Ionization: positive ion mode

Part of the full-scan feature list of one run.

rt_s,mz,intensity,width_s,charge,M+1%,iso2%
429,149.136,7.5e1,3,-,-,-
429,374.274,6.9e1,4,-,-,-
430,364.117,1.8e2,5,1,29,-
430,266.055,8.1e1,5,-,-,-
432,497.120,8.2e1,6,-,-,-
437,527.121,1.5e2,5,-,-,-
454,366.136,7.2e1,5,-,-,-
455,295.215,3.5e2,3,-,-,-
455,353.215,3.5e2,5,1,23,-
455,717.354,9.3e1,3,1,44,-
455,714.353,2.3e2,4,1,70,-
455,149.135,9.5e1,4,-,-,-
455,307.078,9.0e1,7,-,-,-
455,385.146,8.4e1,7,-,-,-
456,266.054,7.5e1,6,-,-,-
460,238.059,1.0e2,6,-,-,-
460,279.084,9.6e1,6,-,-,-
461,179.141,3.5e2,7,1,19,-
461,161.133,3.1e2,5,1,16,-
461,482.206,2.3e2,5,-,-,-
461,483.211,1.3e2,4,-,-,-
461,197.151,1.1e2,6,1,15,-
461,271.079,7.1e1,3,-,-,-
481,158.963,1.4e2,281,-,-,-
486,130.971,6.6e1,49,-,-,-
545,387.161,6.1e2,8,1,28,6
545,432.215,2.7e2,11,1,31,-
545,409.143,1.6e2,9,-,-,-
546,105.076,8.4e1,9,-,-,-
547,418.201,1.2e2,10,1,32,-
549,433.217,6.7e1,4,-,-,-
616,694.358,1.9e2,4,1,39,14
617,659.318,1.5e2,9,1,37,-
617,497.282,1.5e2,9,-,-,-
617,730.242,1.3e2,10,-,-,-
617,660.315,6.6e1,4,-,-,-
617,699.309,3.3e2,10,1,37,21
617,261.212,6.8e1,6,-,-,-
618,353.254,3.7e2,10,-,-,-
618,367.131,8.9e1,9,2,46,-
618,335.245,6.9e1,8,1,29,-
620,700.309,1.1e2,5,-,-,-
624,476.252,1.6e2,10,-,-,-
628,518.292,6.1e2,10,1,34,-
633,353.253,3.8e2,10,1,26,-
634,699.308,3.4e2,9,1,38,19
634,694.355,2.2e2,9,-,-,-
634,731.243,8.1e1,8,-,-,-
634,700.312,1.3e2,8,-,-,-
634,730.227,1.2e2,5,-,-,-
634,367.131,6.7e1,9,-,-,-
635,335.245,8.3e1,11,-,-,-
635,261.219,6.8e1,6,-,-,-
636,695.360,7.9e1,10,-,-,-
636,730.238,1.1e2,6,-,-,-
639,476.251,1.8e2,9,-,-,-
641,519.297,1.3e2,9,-,-,-
643,518.294,4.0e2,9,-,-,-
657,277.210,3.0e2,10,-,-,-
657,277.207,3.0e2,10,-,-,-
665,527.209,1.0e2,12,1,30,10
665,487.220,9.6e1,12,-,-,-
666,333.228,4.6e2,11,1,26,-
666,505.231,1.2e2,5,1,35,-
671,478.265,5.4e2,9,1,27,-
671,334.237,1.1e2,4,1,20,-
675,520.305,1.7e3,9,1,30,7
676,579.247,1.8e2,11,1,33,15
680,353.253,2.0e2,9,1,22,-
680,537.272,1.4e2,8,-,-,-
680,523.256,7.2e1,10,-,-,-
680,537.268,1.2e2,8,-,-,-
687,487.220,1.7e2,9,-,-,-
687,469.209,1.1e2,9,1,29,-
687,333.229,9.5e1,10,-,-,-
687,478.265,6.1e2,9,1,30,6
687,335.246,2.5e2,6,-,-,-
689,507.243,6.8e1,9,-,-,-
690,520.305,1.3e3,9,1,36,9
693,333.234,9.7e1,4,-,-,-
694,537.271,2.5e2,10,1,35,-
694,335.244,2.4e2,8,1,26,-
695,353.255,3.2e2,9,1,25,-
699,337.262,9.0e1,12,-,-,-
699,579.250,8.3e1,5,-,-,-
718,335.246,9.3e1,11,-,-,-
727,454.267,1.9e2,8,1,24,-
730,496.310,6.6e2,8,1,29,7
734,522.324,2.6e2,8,1,36,-
751,522.326,1.9e2,8,1,29,-
776,337.260,1.5e2,14,-,-,-
792,337.258,8.4e1,5,-,-,-
796,337.261,9.8e1,19,-,-,-
806,139.991,7.0e1,76,-,-,-
814,270.089,7.4e1,18,-,-,-
816,302.968,7.1e1,9,-,-,-
817,447.225,1.9e2,17,-,-,-
817,539.158,1.4e2,17,-,-,-
818,465.235,2.6e2,16,-,-,-
818,311.245,6.6e2,17,1,25,-
